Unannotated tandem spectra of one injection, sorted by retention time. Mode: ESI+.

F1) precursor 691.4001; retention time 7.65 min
[102.0691,11] [111.1067,9] [125.0970,11] [128.0787,9] [142.9398,24] [177.0447,11] [177.1088,16] [224.0657,9] [243.1201,14] [265.1001,11] [283.1172,9] [283.1660,9] [292.7611,11] [309.1276,15] [331.1722,13] [391.2783,15] [392.1949,9] [433.3367,16] [479.3366,9] [499.3542,11] [523.3630,9] [528.4128,9] [529.4296,11] [571.4188,100] [572.4180,31] [589.4261,9] [590.4290,26] [591.4361,17] [598.5087,9] [607.3840,9] [611.4739,26] [614.4700,9] [655.4297,12] [657.4316,9] [689.4086,14] [689.4904,11]

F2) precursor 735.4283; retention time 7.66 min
[103.0355,7] [149.1270,7] [178.0944,8] [183.1039,7] [197.0759,7] [204.1578,8] [211.1047,7] [211.1279,10] [212.9866,9] [215.1099,7] [233.1040,7] [239.0877,13] [264.9967,7] [284.0637,7] [287.1445,7] [309.2788,27] [312.7254,8] [331.1774,7] [337.1012,7] [348.2597,7] [391.2788,9] [391.3410,7] [423.2183,9] [571.4216,10] [572.4051,7] [615.4449,100] [616.4453,37] [617.4447,16] [631.4436,8] [633.4557,22] [634.4591,43] [635.4642,28] [655.4962,15] [656.5298,12] [699.5239,7] [733.4553,11]

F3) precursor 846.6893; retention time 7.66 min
[115.0750,17] [115.1121,27] [117.0928,15] [131.0865,16] [135.9728,15] [137.0577,15] [143.0834,17] [151.1147,15] [171.1379,15] [173.1534,100] [200.1748,31] [215.2237,17] [231.1984,41] [232.2001,31] [249.2023,15] [289.2393,56] [305.0731,15] [307.2508,22] [312.3704,15] [313.2073,18] [329.2049,17] [347.1624,16] [348.2880,17] [389.2436,15] [435.3353,15] [455.2920,18] [471.9568,15] [531.2918,15] [647.7311,15] [749.4962,18] [765.5272,23] [808.0120,29] [829.6298,62] [831.6287,17] [835.0436,19] [843.5002,37]

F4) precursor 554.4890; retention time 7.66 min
[93.0673,5] [117.0919,4] [117.9636,5] [118.0975,5] [133.0859,12] [145.0963,4] [151.1001,5] [157.0696,4] [177.1128,12] [188.0984,4] [195.1131,5] [199.1214,4] [205.1305,4] [211.2465,4] [221.1389,7] [246.1115,4] [299.2946,16] [301.1962,4] [304.7364,4] [309.1860,8] [310.2552,5] [327.2034,26] [339.2860,4] [343.3239,10] [371.1076,6] [405.3565,5] [431.3724,4] [449.3852,4] [493.4027,6] [537.4352,100] [538.4387,37] [539.4399,8] [548.9045,5] [552.3071,6] [552.3676,6] [552.4082,5]

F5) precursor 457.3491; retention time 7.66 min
[95.0805,9] [109.0624,8] [119.0872,8] [121.1029,8] [134.0900,9] [175.0121,10] [177.0889,6] [181.0517,11] [186.1376,8] [189.0923,8] [192.1474,8] [199.1214,10] [200.1523,9] [213.1200,10] [218.2002,8] [225.1912,8] [232.1367,8] [238.1701,8] [273.0280,8] [297.2036,8] [319.1267,8] [336.2256,8] [377.2908,8] [377.3990,8] [391.1247,8] [411.2169,8] [413.1887,7] [413.2833,8] [414.1922,7] [415.1912,12] [415.3841,8] [417.3841,8] [439.3100,9] [455.2742,13] [455.3352,100] [455.4277,8]

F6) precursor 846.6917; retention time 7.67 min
[95.0815,14] [97.1322,14] [101.1272,14] [115.1473,27] [117.1277,16] [157.1717,14] [173.2083,100] [174.2173,29] [175.1511,15] [175.1835,18] [184.1374,15] [210.1873,14] [215.2013,14] [231.2684,46] [232.2677,21] [233.2478,27] [248.0085,17] [253.1613,14] [321.0156,16] [347.3851,15] [406.4536,20] [411.4302,18] [425.4481,16] [437.0222,16] [465.4888,22] [548.4213,16] [586.5529,16] [590.6747,22] [721.7261,18] [765.7757,27] [766.7865,25] [779.6730,22] [781.7925,14] [829.8810,23] [833.8337,16] [843.8448,22]

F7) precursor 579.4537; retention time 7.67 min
[102.1006,34] [111.1229,14] [131.1120,15] [133.1273,78] [146.1346,16] [177.1693,24] [188.1689,16] [199.1900,16] [223.2088,16] [245.3041,16] [260.1536,15] [265.2476,14] [296.2851,18] [299.3514,15] [307.2748,14] [351.3156,14] [357.4433,14] [383.3771,16] [443.4598,16] [544.0157,15] [562.7020,16] [563.7054,14] [571.0914,90] [571.5994,100] [572.0992,23] [572.5963,15] [573.5783,24] [574.0760,22] [577.5370,18] [577.5687,27]

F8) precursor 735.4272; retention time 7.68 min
[117.1299,12] [177.1648,17] [184.1617,11] [193.1549,12] [195.1268,13] [208.1398,13] [261.9913,11] [265.1876,18] [271.3297,11] [273.2985,10] [288.2344,11] [295.2577,10] [309.2285,13] [309.3787,51] [322.2173,14] [323.3355,14] [333.3048,11] [345.3110,10] [349.3616,12] [393.3240,10] [411.4289,19] [449.4680,10] [473.4248,10] [528.5530,12] [541.9908,12] [615.5571,12] [615.6424,100] [615.7939,15] [616.6434,57] [632.0002,12] [633.6526,31] [634.6588,29] [635.6611,26] [655.7020,23] [656.7115,16] [733.6419,13]

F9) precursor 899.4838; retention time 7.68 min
[105.0667,21] [111.0781,4] [123.0833,7] [129.0957,4] [177.1474,100] [178.1499,9] [183.1594,4] [201.1767,4] [255.2404,6] [377.3152,64] [378.3211,15] [379.3232,6] [577.4840,28] [578.4882,12] [579.4962,4] [705.5704,6] [777.6520,12] [778.6512,5] [804.8601,9]

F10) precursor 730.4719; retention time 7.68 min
[135.1545,8] [151.1210,6] [163.1303,7] [186.1666,8] [210.0259,7] [227.1924,6] [239.1610,6] [251.2539,6] [265.2781,10] [285.2272,8] [317.2892,11] [337.2093,18] [375.3155,7] [400.3232,7] [413.4347,6] [415.3655,7] [420.3407,7] [465.3815,6] [472.5037,7] [479.3185,7] [516.4897,7] [614.4821,6] [615.6426,27] [632.2902,6] [633.5909,7] [633.6577,100] [634.6537,36] [635.6565,7] [636.6515,5] [649.6277,8] [695.7009,7] [700.1503,7] [713.7484,6] [714.6890,6] [724.7125,6] [728.2230,7]

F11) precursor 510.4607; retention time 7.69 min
[133.1264,13] [177.1679,6] [191.1674,6] [221.2060,5] [222.2117,6] [283.2639,30] [284.2630,5] [460.4341,6] [468.4149,4] [493.5666,100] [494.5706,25] [495.5696,9]

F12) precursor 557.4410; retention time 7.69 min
[102.0982,11] [119.1246,12] [124.1223,10] [129.0957,11] [133.1274,60] [178.1720,18] [199.1928,10] [207.0959,14] [209.0990,11] [221.2080,10] [223.1319,20] [230.2297,10] [243.2312,10] [243.7276,12] [244.0661,10] [281.1382,12] [285.0975,12] [356.1751,19] [366.3896,10] [371.2215,58] [372.2188,27] [375.2135,11] [377.3391,13] [407.9462,11] [436.9154,11] [455.4276,11] [505.5892,11] [549.0749,84] [549.5747,100] [550.0729,27] [550.5952,16] [551.5402,17] [552.0511,27] [552.5849,10] [554.6416,13] [555.6239,24]

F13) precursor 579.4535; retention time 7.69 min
[98.0850,23] [109.0990,24] [109.1385,20] [113.0999,30] [117.1234,20] [120.0815,30] [133.1277,78] [149.0673,20] [168.1611,23] [175.1564,20] [177.1645,38] [179.0968,24] [211.1224,45] [243.2343,24] [298.2000,22] [298.7668,24] [299.2826,23] [303.2701,24] [338.8603,26] [347.8357,26] [393.3555,23] [399.4615,30] [459.9411,26] [494.5218,23] [496.5712,26] [500.3359,22] [507.4240,20] [562.6030,22] [562.6960,30] [571.0944,46] [571.5955,100] [572.1059,41] [573.5701,23] [576.2350,28] [576.5787,32] [577.6018,52]

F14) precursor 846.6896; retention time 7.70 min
[105.0641,50] [115.1478,66] [151.1625,55] [173.2093,100] [177.1701,55] [186.1422,43] [216.1007,45] [230.9967,43] [231.2698,77] [233.2493,80] [289.3254,86] [300.0262,48] [307.3376,48] [309.3243,57] [310.2623,50] [311.3876,48] [331.2858,45] [339.3920,89] [347.2759,52] [348.3885,82] [365.2600,45] [367.3151,52] [414.3571,48] [434.4570,50] [454.4944,55] [472.4994,48] [473.0960,45] [520.4788,52] [721.7109,64] [751.7521,66] [765.7802,75] [808.2623,73] [812.2910,48] [829.8576,57] [830.9109,75] [843.7994,86]

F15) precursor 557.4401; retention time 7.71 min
[102.0650,34] [117.0928,12] [133.0853,18] [144.0816,13] [177.1141,28] [188.1036,12] [195.1393,13] [209.1518,19] [223.0630,14] [225.0688,32] [227.1630,14] [270.0076,15] [343.2506,11] [355.0697,12] [357.0718,13] [371.1022,31] [373.1005,16] [421.2423,12] [436.7718,16] [437.2789,21] [451.8370,12] [464.2829,12] [526.8926,14] [541.3908,12] [546.9918,12] [548.9003,76] [549.3984,100] [549.9036,35] [550.4072,17] [552.4410,12] [552.7214,12] [555.3527,11] [555.3943,15]

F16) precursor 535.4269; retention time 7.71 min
[120.0806,8] [131.0705,8] [133.0866,37] [134.0946,8] [199.1691,8] [219.0498,11] [221.1445,8] [225.1116,8] [251.0421,10] [276.1579,8] [283.1731,8] [314.2708,8] [317.7096,8] [320.7681,8] [340.2184,16] [417.3354,15] [433.3093,8] [443.3112,8] [456.3660,8] [471.1817,13] [473.1861,10] [483.3191,8] [494.3438,16] [497.2272,9] [519.3623,8] [526.8900,100] [527.3904,32] [527.8921,16] [528.0399,8] [529.3685,41] [530.3647,15] [532.8328,9] [533.3824,15]

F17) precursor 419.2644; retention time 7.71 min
[99.1180,6] [107.0659,6] [131.0865,7] [133.0872,5] [137.0926,6] [141.1635,7] [153.0640,6] [177.1129,11] [195.1219,42] [196.1218,7] [251.0481,14] [254.1609,6] [281.0460,6] [299.2856,9] [300.2978,7] [318.3077,6] [318.3513,7] [320.3160,7] [337.0976,6] [339.2144,7] [339.2875,89] [340.2885,14] [340.3228,7] [341.2864,10] [361.3247,5] [362.1570,6] [377.3272,7] [385.3041,7] [394.7110,7] [398.4287,7] [401.2066,6] [403.3129,6] [405.3561,100] [406.3411,6] [406.3717,10] [417.1837,17]

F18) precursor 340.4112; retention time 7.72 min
[105.0343,100] [125.1326,26] [141.1187,31] [163.0760,81] [173.0785,31] [175.1457,29] [191.1840,35] [257.2484,28] [265.2428,28] [281.2760,31] [296.6760,28] [324.3674,28] [325.2726,22] [338.1074,74]

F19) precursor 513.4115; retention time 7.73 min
[105.0329,12] [105.0686,7] [112.0496,8] [123.0441,12] [177.0904,100] [186.1131,8] [195.9220,7] [212.9575,7] [248.1335,7] [266.1371,11] [277.1565,7] [313.2671,15] [315.2407,7] [317.6988,7] [341.3120,7] [348.7162,9] [377.1935,20] [384.2310,10] [385.8052,7] [386.2916,7] [392.7469,8] [395.2202,8] [397.2653,10] [407.8051,9] [435.2072,7] [455.2946,7] [455.3428,7] [499.2362,29] [499.3670,9] [504.8755,83] [505.3733,61] [505.8736,39] [507.3536,16] [507.8554,21] [510.3623,10] [511.3350,16]

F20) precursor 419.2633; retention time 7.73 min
[105.0695,5] [107.0700,5] [109.1018,5] [123.1191,5] [127.1489,5] [133.0845,12] [139.1487,5] [151.0986,6] [177.0902,5] [177.1124,15] [195.1228,29] [251.0479,13] [299.2968,9] [300.3015,4] [301.2238,5] [317.2985,5] [339.1813,5] [339.2871,100] [340.2883,14] [355.2099,6] [361.3354,5] [362.3309,5] [371.0415,5] [372.2488,6] [399.3120,8] [400.3178,7] [405.3576,80] [406.3621,7] [417.1868,35]

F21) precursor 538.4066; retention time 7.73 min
[116.0817,10] [124.0807,9] [133.0846,24] [134.0922,8] [141.1156,12] [144.0778,9] [177.1145,12] [199.1718,17] [221.1368,14] [228.1254,10] [230.1533,9] [232.1245,9] [243.1480,10] [265.1574,9] [283.2667,9] [284.2849,8] [300.2308,8] [337.1559,10] [417.2338,17] [440.2188,8] [449.2668,10] [459.3394,8] [473.1905,14] [480.2990,10] [495.3330,8] [525.2952,11] [526.8892,48] [527.3871,55] [527.8935,35] [529.3610,39] [529.8650,8] [535.4007,49] [535.9023,100] [536.4029,51] [536.4535,8] [536.8960,14]

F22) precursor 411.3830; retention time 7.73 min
[101.0574,12] [101.0832,19] [107.0719,53] [127.0749,16] [128.0584,20] [129.0548,18] [142.0839,19] [157.0969,16] [169.1030,19] [176.0177,17] [177.0902,16] [183.1187,19] [187.0276,16] [209.1413,27] [251.0498,83] [252.0482,24] [267.2703,16] [273.0249,30] [283.0292,16] [311.2592,18] [317.3064,100] [318.3140,28] [378.4054,11] [389.2484,16] [393.2941,17] [393.3507,13] [393.3689,16] [394.3515,18] [394.4007,12] [395.3253,13] [396.4159,64] [397.2636,36] [408.8737,18] [409.2949,25] [409.4020,21]

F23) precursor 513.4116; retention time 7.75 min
[103.9821,6] [105.0332,23] [116.0796,10] [121.1001,6] [123.0445,11] [141.1115,11] [177.0907,100] [178.0938,16] [239.2421,7] [295.6939,11] [311.1733,6] [313.3163,7] [333.1827,9] [337.1266,7] [340.2183,7] [350.7835,6] [370.2644,7] [377.1957,18] [378.1930,9] [385.8033,6] [481.3458,6] [496.3674,9] [497.3492,6] [499.2307,24] [504.8728,85] [505.3775,56] [505.8765,23] [506.8649,6] [507.3510,24] [507.8530,14] [508.3640,8] [510.3907,7] [510.9508,7] [511.3360,12] [511.7466,10]

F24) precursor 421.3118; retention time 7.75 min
[129.0548,4] [131.0568,4] [195.1227,27] [251.0465,34] [252.0502,7] [339.2873,100] [340.2897,18] [341.2917,9] [401.2122,4] [405.3547,18]

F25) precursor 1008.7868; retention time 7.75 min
[111.1150,41] [177.0928,30] [189.0020,32] [194.1201,36] [201.1098,29] [224.1461,30] [233.0615,45] [239.1775,32] [294.1779,38] [301.1823,30] [307.0034,29] [314.1721,30] [322.9830,33] [331.2533,30] [339.2819,29] [351.1708,32] [361.1927,30] [382.1567,33] [441.2306,73] [475.2276,41] [485.2586,42] [505.3353,29] [510.2185,30] [523.3575,100] [524.3630,41] [586.2806,29] [593.3058,29] [602.5183,61] [635.3633,29] [692.4116,30] [707.4917,35] [735.3817,29] [795.5301,32] [879.5665,33] [993.7227,55] [1006.6147,35]

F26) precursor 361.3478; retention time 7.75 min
[105.0332,18] [112.0496,6] [121.1023,7] [151.0954,5] [152.0963,7] [161.0110,7] [163.0747,100] [164.0765,18] [167.0352,7] [174.1289,6] [176.0757,6] [178.1262,7] [248.1743,8] [249.1807,8] [265.2542,6] [267.2717,7] [321.1055,6] [339.1664,5] [339.2188,6] [341.3124,6] [342.2640,7] [345.2276,7] [357.2359,6]

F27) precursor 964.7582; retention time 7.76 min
[109.0686,22] [117.0907,20] [133.0879,59] [175.1562,21] [177.1167,27] [197.0193,22] [211.0758,20] [233.0752,51] [244.9619,22] [285.9702,21] [287.1818,21] [297.2653,23] [313.3168,31] [353.2070,21] [389.3102,21] [419.2470,31] [441.2226,100] [442.2307,33] [444.2619,21] [467.2176,20] [492.2060,20] [494.3476,20] [507.3037,20] [510.4566,21] [523.3636,60] [524.3572,21] [524.3884,48] [634.3414,23] [682.2321,26] [694.5635,20] [882.2928,25] [947.6848,78] [948.6965,76] [949.7100,22] [961.5886,28] [962.6050,27]

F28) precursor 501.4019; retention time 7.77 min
[75.9459,8] [95.0901,9] [97.1038,10] [105.0335,40] [125.0944,26] [133.0849,10] [140.8920,8] [171.0807,8] [177.0912,32] [178.0942,12] [185.0947,8] [185.1175,8] [213.1026,9] [221.1410,8] [227.1281,59] [228.1342,17] [229.1415,8] [241.2421,8] [245.1381,91] [246.1430,8] [262.1369,8] [309.2746,12] [311.1506,8] [313.2739,100] [314.2763,16] [350.1470,8] [377.1977,15] [405.3503,8] [445.3689,8] [481.8122,13] [482.3141,8] [483.3689,42] [484.3683,26] [485.3693,10] [499.2955,13] [499.3499,24]

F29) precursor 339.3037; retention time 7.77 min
[123.1147,8] [129.1226,7] [163.0736,8] [167.0352,9] [173.0602,8] [180.0525,7] [217.0387,7] [231.9005,9] [293.2103,9] [304.3130,10] [321.1099,8] [321.3255,8] [337.1034,100] [337.1595,7] [337.2289,7]

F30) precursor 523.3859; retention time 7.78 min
[309.2794,7] [310.2816,5] [521.2147,100] [521.3435,19]

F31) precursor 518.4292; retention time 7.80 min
[97.1008,5] [105.0335,15] [106.0357,5] [109.1019,4] [177.0908,100] [178.0936,17] [227.1274,69] [228.1316,18] [245.1372,97] [246.1414,14] [247.1415,5] [313.2737,87] [314.2774,16] [377.1922,19] [481.3539,5] [483.3684,46] [484.3653,10] [485.3770,7]

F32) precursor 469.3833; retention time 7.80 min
[131.0728,9] [133.0877,10] [144.0816,12] [177.1155,9] [179.1041,10] [188.0848,10] [210.1237,10] [215.0691,10] [219.2205,9] [222.1474,11] [225.2548,9] [243.2411,10] [246.0896,10] [258.0361,9] [281.8365,9] [298.1709,9] [319.7611,9] [340.2023,19] [342.2714,10] [351.1961,18] [351.7039,16] [383.1992,10] [421.2477,9] [425.3504,11] [427.3105,9] [437.2290,12] [451.3046,9] [452.3400,10] [453.8381,9] [454.3338,10] [460.8476,100] [461.3473,38] [461.8454,36] [463.3258,57] [463.8257,25] [467.3571,9]

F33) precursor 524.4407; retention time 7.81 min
[105.0349,6] [107.0824,7] [129.0887,7] [133.0867,6] [137.1298,6] [144.0648,6] [173.1360,8] [177.1159,11] [211.0932,9] [219.1528,8] [227.1655,6] [229.1536,7] [244.1100,7] [245.9992,6] [246.1427,6] [265.9588,7] [285.2749,7] [286.1316,7] [304.1917,6] [311.1734,7] [315.3185,8] [318.1952,6] [398.2541,6] [404.0958,6] [433.1271,6] [479.3905,13] [499.0001,8] [507.4211,5] [508.4346,9] [510.3983,7] [520.8177,8] [521.2152,99] [521.3457,16] [522.2173,100] [522.3495,15] [522.4387,7]

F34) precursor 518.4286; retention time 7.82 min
[105.0341,16] [106.0368,6] [123.0424,5] [125.0958,6] [177.0914,100] [178.0940,27] [227.1279,44] [228.1328,6] [243.1186,7] [245.1390,24] [313.2728,26] [314.2763,8] [377.1968,17] [378.1938,7] [379.2055,4] [481.3575,10] [482.3526,6] [483.3690,41] [484.3667,14] [485.3791,4] [516.2626,6]

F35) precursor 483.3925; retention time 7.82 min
[93.0711,38] [125.0948,40] [135.1187,38] [161.0791,36] [171.0972,29] [178.1183,36] [187.1045,34] [189.1107,33] [191.1098,48] [199.0204,36] [219.2175,34] [227.1276,86] [228.1344,38] [239.2379,52] [240.2364,38] [271.2570,34] [338.1746,33] [339.2253,34] [357.2663,34] [382.1762,33] [384.3091,33] [401.2274,33] [406.3410,34] [418.4083,36] [435.3641,57] [436.3605,29] [445.3737,53] [458.2664,40] [463.4108,45] [480.3311,53] [480.3837,100] [481.2201,24] [481.2731,40] [481.3739,93]

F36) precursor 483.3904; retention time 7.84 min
[107.9978,21] [110.1030,29] [115.0750,23] [123.1125,22] [125.0970,59] [141.1150,22] [167.0403,33] [171.1022,100] [177.1100,22] [178.0944,27] [189.0895,27] [189.1132,42] [197.2433,31] [205.1134,32] [208.1112,23] [227.1276,94] [230.1026,24] [239.2358,37] [267.1473,23] [279.2224,24] [281.2160,22] [294.2019,26] [311.2716,24] [344.2827,22] [345.2277,27] [377.3642,22] [405.3484,36] [405.3918,32] [422.9224,24] [435.3700,66] [441.3553,42] [465.3759,23] [467.3786,41] [480.3902,50] [481.2670,26] [481.3636,62]

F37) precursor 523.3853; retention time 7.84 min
[133.0885,4] [384.2377,6] [480.3950,4] [517.8843,5] [518.3813,6] [521.2145,100] [521.3403,5]

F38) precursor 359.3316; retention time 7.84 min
[91.0529,5] [105.0334,26] [109.0977,5] [151.1440,5] [156.1342,5] [163.0752,100] [164.0778,10] [173.9768,5] [218.0064,5] [249.2466,5] [267.2679,25] [285.2797,8] [309.2125,7] [341.3015,17]

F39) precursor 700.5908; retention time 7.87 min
[95.0514,18] [105.0337,45] [111.1171,21] [117.0935,16] [133.0882,16] [146.1124,19] [152.0498,18] [177.0918,30] [178.0911,31] [185.0813,15] [187.1073,16] [199.1298,17] [227.1266,29] [233.1739,16] [243.1512,16] [245.1331,16] [273.1694,16] [313.3065,22] [337.1019,29] [357.3395,38] [377.1938,34] [378.1987,27] [386.3191,19] [399.2586,15] [416.3247,15] [475.3145,15] [483.3560,15] [511.3781,21] [556.4061,18] [599.4577,18] [599.5161,16] [615.4316,16] [683.5295,100] [684.5364,25] [685.5449,15] [689.9343,16]

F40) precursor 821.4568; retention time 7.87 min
[105.0329,89] [118.0954,48] [123.0397,43] [137.0973,56] [177.0941,100] [201.1123,89] [207.1515,46] [214.0382,41] [223.0907,76] [229.0784,48] [233.0737,56] [247.1325,46] [255.1889,46] [291.1985,43] [318.2166,46] [323.1511,43] [338.0985,46] [377.1982,72] [383.1837,46] [413.1787,43] [414.7482,46] [498.9824,46] [510.1963,43] [527.2311,46] [578.3037,74] [599.2820,50] [600.2926,76] [601.2849,50] [617.2884,74] [668.6740,43] [699.4083,43] [720.4114,54] [750.5449,56] [817.5380,63] [817.5988,54] [818.4000,56]

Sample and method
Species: Homo sapiens
Mass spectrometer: maXis
Preparation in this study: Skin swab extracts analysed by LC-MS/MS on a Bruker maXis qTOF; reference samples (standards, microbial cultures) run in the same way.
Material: skin swab
Project: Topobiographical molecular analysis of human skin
